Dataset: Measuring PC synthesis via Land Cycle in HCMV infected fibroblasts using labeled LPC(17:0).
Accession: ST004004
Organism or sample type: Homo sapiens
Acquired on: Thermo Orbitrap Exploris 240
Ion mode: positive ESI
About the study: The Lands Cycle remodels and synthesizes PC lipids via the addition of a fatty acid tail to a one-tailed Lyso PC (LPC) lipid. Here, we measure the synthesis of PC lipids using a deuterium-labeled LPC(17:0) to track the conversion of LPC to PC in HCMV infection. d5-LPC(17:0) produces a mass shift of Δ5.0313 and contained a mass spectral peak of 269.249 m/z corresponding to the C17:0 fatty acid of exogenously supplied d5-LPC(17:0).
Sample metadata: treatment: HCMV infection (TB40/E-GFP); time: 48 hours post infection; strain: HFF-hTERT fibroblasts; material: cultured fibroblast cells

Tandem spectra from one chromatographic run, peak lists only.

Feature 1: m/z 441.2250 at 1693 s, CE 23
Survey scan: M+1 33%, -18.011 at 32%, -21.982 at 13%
strong (>30%): 441.224
medium (5-30%): 134.903 165.000 177.072
weak (<5%): 89.971 156.978

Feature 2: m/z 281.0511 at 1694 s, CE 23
strong (>30%): 51.036 89.934 146.184 274.801 281.050

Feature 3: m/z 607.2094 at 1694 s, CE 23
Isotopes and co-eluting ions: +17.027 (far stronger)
strong (>30%): 75.061 140.872 155.177 202.908 237.727 385.839 524.425 527.567

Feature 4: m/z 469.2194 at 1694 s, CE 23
strong (>30%): 202.066 469.220
medium (5-30%): 81.114 163.914 205.147 233.812 325.804

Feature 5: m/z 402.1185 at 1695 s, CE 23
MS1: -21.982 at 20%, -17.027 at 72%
strong (>30%): 76.090 84.078 324.050 371.403 381.070 387.391

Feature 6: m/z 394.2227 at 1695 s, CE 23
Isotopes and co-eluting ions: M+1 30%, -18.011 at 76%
strong (>30%): 67.027 102.982 114.113 303.906 360.258

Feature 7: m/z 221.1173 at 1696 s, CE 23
strong (>30%): 90.977 221.117
medium (5-30%): 119.875

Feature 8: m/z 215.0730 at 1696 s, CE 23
strong (>30%): 204.933 215.074
medium (5-30%): 79.905 196.021

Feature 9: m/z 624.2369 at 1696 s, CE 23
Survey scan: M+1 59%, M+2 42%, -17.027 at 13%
strong (>30%): 88.978 96.993 113.048 239.095 316.795 431.730

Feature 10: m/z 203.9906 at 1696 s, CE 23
strong (>30%): 203.991
medium (5-30%): 54.014 63.926 88.978 175.997

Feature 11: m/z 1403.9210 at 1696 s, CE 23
strong (>30%): 187.823 200.877 225.252 245.827 324.902 348.337 374.289 394.265 456.012 497.599 568.143 694.446 760.965 1208.817

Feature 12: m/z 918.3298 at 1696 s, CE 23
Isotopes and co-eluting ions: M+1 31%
strong (>30%): 151.887 305.307 505.536 536.133 711.412 861.531

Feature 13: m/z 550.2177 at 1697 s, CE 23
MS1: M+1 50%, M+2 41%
strong (>30%): 60.443 111.263 174.660 195.700 338.272 339.257 339.953

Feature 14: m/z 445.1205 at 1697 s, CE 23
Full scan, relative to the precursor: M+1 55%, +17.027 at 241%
strong (>30%): 121.102 177.983 225.843 293.085 341.020 359.029

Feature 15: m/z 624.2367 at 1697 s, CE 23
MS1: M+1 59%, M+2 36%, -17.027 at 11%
strong (>30%): 73.269 78.318 87.423 90.828 104.437 178.754 191.685 208.191 232.377 250.620

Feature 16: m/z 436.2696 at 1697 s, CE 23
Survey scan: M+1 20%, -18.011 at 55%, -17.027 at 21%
strong (>30%): 52.938 72.060 223.103 310.329 373.326 374.266

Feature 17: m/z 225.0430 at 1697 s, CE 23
strong (>30%): 50.975 76.077 119.066 203.202 209.069 225.043

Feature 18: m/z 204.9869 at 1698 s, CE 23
strong (>30%): 204.987
medium (5-30%): 69.050

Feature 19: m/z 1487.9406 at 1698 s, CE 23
strong (>30%): 242.196 306.911 424.394 470.748 626.395 634.353 772.658 818.747 1255.614

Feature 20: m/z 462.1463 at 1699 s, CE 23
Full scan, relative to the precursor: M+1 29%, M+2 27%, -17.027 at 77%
strong (>30%): 54.788 63.161 67.150 68.345 68.420 85.688 91.819 113.377 212.119 281.892

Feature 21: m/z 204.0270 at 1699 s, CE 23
strong (>30%): 204.027
medium (5-30%): 88.978 103.926 198.209

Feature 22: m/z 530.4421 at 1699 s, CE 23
strong (>30%): 67.020 105.091 142.141 198.980 253.825 329.199 389.787 411.079

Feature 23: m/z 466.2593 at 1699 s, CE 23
strong (>30%): 222.868 324.926 344.092 414.694

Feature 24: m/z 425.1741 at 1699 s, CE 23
strong (>30%): 152.102 425.174
medium (5-30%): 131.839

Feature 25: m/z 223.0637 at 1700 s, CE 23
strong (>30%): 223.064
medium (5-30%): 72.977 172.979

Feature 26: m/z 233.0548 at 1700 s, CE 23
strong (>30%): 233.054
medium (5-30%): 52.896 207.259 211.953

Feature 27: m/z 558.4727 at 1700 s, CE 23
strong (>30%): 125.931 371.451 422.833 513.256

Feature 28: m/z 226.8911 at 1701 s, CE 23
strong (>30%): 57.743 66.506 68.508 70.430 72.839 113.471 130.710 151.680 152.384 205.100 216.027 223.353

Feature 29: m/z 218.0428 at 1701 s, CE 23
strong (>30%): 218.043
medium (5-30%): 98.994 163.172 176.937

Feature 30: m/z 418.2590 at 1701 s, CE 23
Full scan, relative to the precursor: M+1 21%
strong (>30%): 50.575 57.790 70.521 81.174 87.015 112.627 115.144 225.047 326.616 389.514

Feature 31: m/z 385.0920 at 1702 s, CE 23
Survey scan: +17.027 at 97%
strong (>30%): 385.092
medium (5-30%): 53.918 60.051 64.042 74.984 88.978 158.854 260.179 283.731

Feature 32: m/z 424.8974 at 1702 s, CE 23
strong (>30%): 54.907 67.099 134.012 138.942 148.168 229.011 259.927 316.055 317.240 387.240

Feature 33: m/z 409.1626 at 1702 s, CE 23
strong (>30%): 68.924 409.163
medium (5-30%): 66.032 99.919 135.049 163.956 244.907 247.866 311.963 331.840

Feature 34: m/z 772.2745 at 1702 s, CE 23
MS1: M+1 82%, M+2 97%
strong (>30%): 111.013 176.115 202.089 320.859

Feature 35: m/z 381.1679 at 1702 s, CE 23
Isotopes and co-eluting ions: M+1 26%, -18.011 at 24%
strong (>30%): 381.167
medium (5-30%): 182.020 281.105 355.169 360.287

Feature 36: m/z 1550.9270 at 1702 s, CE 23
strong (>30%): 226.968 236.305 469.213 646.323 747.899

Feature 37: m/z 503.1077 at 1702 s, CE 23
strong (>30%): 58.998 114.144 192.767 197.107 281.052 299.062 359.030 415.038
medium (5-30%): 87.101

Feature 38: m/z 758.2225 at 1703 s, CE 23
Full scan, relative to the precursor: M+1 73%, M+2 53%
strong (>30%): 299.061 355.070 359.028 415.036 429.089 503.107
medium (5-30%): 149.045 167.055 221.084 225.043 239.095 281.051 295.104 758.228

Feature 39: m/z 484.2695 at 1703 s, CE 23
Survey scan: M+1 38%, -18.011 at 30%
strong (>30%): 150.125 314.691 481.028 481.831 484.276

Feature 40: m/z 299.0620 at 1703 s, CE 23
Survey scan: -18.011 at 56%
strong (>30%): 56.984 88.978 142.971 153.064 173.030 177.026 299.063

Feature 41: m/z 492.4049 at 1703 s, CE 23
strong (>30%): 60.052 61.994 95.921 148.040 201.973 389.100 437.271

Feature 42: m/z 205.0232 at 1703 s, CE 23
strong (>30%): 205.023
medium (5-30%): 64.922 88.978

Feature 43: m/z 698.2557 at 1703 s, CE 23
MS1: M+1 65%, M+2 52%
strong (>30%): 76.106 109.043 114.006 131.084 191.039 221.084 239.095 295.103 299.062 309.933 369.122 427.179 602.213

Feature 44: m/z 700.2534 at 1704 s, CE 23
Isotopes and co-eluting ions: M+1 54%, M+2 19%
strong (>30%): 100.033 201.987 277.858 284.072 288.933 357.906

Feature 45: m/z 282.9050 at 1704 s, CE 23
strong (>30%): 56.734 57.294 77.433 78.540 79.852 103.350 103.436 203.177 235.687

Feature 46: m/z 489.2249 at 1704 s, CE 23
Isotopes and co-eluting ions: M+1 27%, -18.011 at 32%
strong (>30%): 489.225
medium (5-30%): 148.193 158.827 162.818 171.191 174.212 215.143 233.933 238.201 238.909 352.921 400.983

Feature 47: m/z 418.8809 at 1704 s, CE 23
strong (>30%): 89.076 96.110 128.933 165.089 193.231 394.984

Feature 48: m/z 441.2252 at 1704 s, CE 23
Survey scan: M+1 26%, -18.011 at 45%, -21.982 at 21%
strong (>30%): 441.225
medium (5-30%): 257.129 285.066 312.073 386.188 394.697
weak (<5%): 97.133

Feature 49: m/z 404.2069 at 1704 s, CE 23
strong (>30%): 54.975 71.000 157.145 198.769 227.271 248.736

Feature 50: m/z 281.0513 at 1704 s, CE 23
strong (>30%): 78.956 108.951 262.016 281.052

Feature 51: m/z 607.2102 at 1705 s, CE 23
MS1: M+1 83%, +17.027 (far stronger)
strong (>30%): 72.204 78.700 85.106 158.568 177.290 389.565 425.952

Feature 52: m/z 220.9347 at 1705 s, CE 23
strong (>30%): 61.996 90.977 102.959

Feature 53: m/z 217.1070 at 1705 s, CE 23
strong (>30%): 155.070 202.089 217.106
medium (5-30%): 56.010 56.084 70.877

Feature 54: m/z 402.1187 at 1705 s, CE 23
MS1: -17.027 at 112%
strong (>30%): 56.498 63.381 64.659 68.576 105.251 128.507 222.633 226.167 232.717 239.145

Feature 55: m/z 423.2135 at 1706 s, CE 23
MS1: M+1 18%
strong (>30%): 423.213
medium (5-30%): 57.990 155.131 238.239 259.845

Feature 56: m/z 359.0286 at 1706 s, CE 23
strong (>30%): 60.938 103.093 117.931 136.019 175.219 222.786 245.121 330.178

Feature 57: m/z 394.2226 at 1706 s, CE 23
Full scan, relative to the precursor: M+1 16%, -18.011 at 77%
strong (>30%): 88.954 209.812 214.024 246.006 307.072 343.934 360.702

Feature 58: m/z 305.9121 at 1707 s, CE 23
strong (>30%): 52.612 55.176 58.865 75.296 80.133 110.227 116.608 183.410 239.578 266.618

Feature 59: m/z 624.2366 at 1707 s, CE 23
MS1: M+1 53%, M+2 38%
strong (>30%): 75.914 108.079 239.095 245.817 401.106 448.088 578.436

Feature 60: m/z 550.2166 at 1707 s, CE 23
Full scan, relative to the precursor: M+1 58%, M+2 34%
strong (>30%): 59.181 61.282 67.193 156.822 165.962 374.750

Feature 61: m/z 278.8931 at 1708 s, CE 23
strong (>30%): 50.395 52.743 57.365 59.445 59.683 68.933 78.065 88.673 90.468 101.162 109.421 168.386

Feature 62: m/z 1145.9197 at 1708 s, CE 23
strong (>30%): 233.949 239.764 332.708 462.934 895.192 1103.818 1132.807

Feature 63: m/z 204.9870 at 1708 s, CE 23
strong (>30%): 204.987
medium (5-30%): 88.978 108.090 137.109

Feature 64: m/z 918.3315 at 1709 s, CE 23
strong (>30%): 128.605 183.739 556.984 622.079

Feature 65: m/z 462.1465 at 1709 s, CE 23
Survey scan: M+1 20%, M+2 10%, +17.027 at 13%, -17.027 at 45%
strong (>30%): 57.071 57.993 85.027 131.039 140.955 240.947

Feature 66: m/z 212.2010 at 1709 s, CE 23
strong (>30%): 212.201
medium (5-30%): 53.360 62.116 63.436 113.589 135.458 198.904

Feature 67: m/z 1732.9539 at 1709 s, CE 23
strong (>30%): 285.071 319.666 536.954 626.338 1020.545 1099.388 1130.038

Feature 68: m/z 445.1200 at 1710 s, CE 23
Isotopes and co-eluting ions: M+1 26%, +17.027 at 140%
strong (>30%): 149.164 359.029 363.708

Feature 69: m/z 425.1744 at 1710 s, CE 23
strong (>30%): 77.032 81.002 89.075 89.875 182.212 425.174

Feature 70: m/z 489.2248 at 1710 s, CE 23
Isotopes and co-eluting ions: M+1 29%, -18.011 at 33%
strong (>30%): 101.938 126.958 191.897 202.066 456.798

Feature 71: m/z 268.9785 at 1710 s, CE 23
strong (>30%): 53.028 61.829 74.504 74.850 81.065 222.973

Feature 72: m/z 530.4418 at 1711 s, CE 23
strong (>30%): 130.111 152.946 203.068 335.758 505.323

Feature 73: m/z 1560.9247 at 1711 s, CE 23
strong (>30%): 162.599 376.108 505.475 637.810 657.383 697.209

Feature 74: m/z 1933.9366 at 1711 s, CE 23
strong (>30%): 156.363 198.479 207.995 224.980 259.814 285.881 429.220 514.650 580.655 998.063 1285.610

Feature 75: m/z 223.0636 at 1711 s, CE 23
strong (>30%): 223.064
medium (5-30%): 63.018 65.999 86.942

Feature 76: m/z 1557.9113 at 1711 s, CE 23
strong (>30%): 153.303 173.417 182.456 207.380 209.615 283.911 418.107 589.817 691.489

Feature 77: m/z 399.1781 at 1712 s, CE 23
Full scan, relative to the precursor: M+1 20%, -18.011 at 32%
strong (>30%): 399.178
weak (<5%): 64.977 109.969 121.026 188.005 234.087 269.091

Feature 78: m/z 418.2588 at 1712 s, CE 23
strong (>30%): 52.045 120.942 148.101 159.971 173.915 323.068 330.148

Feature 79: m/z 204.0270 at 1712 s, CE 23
strong (>30%): 204.027
medium (5-30%): 68.931 71.913

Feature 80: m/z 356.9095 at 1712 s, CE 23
strong (>30%): 73.047 146.886 158.824 282.316 287.007

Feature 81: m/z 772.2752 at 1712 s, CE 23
strong (>30%): 192.232 202.089 221.085 240.573 246.687

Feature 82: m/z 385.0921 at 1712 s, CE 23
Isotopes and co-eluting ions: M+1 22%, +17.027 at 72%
strong (>30%): 385.092
medium (5-30%): 52.932 117.101 200.127 258.099 351.680

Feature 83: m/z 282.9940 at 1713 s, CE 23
strong (>30%): 66.006 179.922 202.087 258.846

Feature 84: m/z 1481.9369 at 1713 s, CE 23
strong (>30%): 155.060 201.192 372.396 386.197 518.616 779.147 962.379 1068.315 1357.270 1463.068

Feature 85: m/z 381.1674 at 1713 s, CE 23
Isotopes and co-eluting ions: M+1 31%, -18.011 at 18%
strong (>30%): 381.167
medium (5-30%): 88.978 94.114 132.073 256.105 265.836 266.015 315.971

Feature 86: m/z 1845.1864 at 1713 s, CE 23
strong (>30%): 171.078 207.157 278.420 300.156 417.758 689.495 754.264 781.239 806.437 955.411 1190.196 1420.485

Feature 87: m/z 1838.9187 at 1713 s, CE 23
strong (>30%): 154.860 228.687 244.778 639.344 1740.001

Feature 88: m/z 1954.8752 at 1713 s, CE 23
strong (>30%): 153.902 275.478 281.750 321.304 432.513 450.714 851.384 871.979

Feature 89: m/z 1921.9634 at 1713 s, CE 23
strong (>30%): 198.655 217.210 220.745 220.991 223.728 238.468 336.697 536.089 861.343 1179.434

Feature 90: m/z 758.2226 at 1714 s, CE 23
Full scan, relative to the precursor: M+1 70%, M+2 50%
strong (>30%): 281.051 299.062 355.070 359.028 415.037 429.088 503.107
medium (5-30%): 149.045 167.055 221.085 225.043 239.095 295.103 341.019

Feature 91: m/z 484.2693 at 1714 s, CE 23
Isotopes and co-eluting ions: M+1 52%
strong (>30%): 55.987 62.900 195.923 297.933 395.250
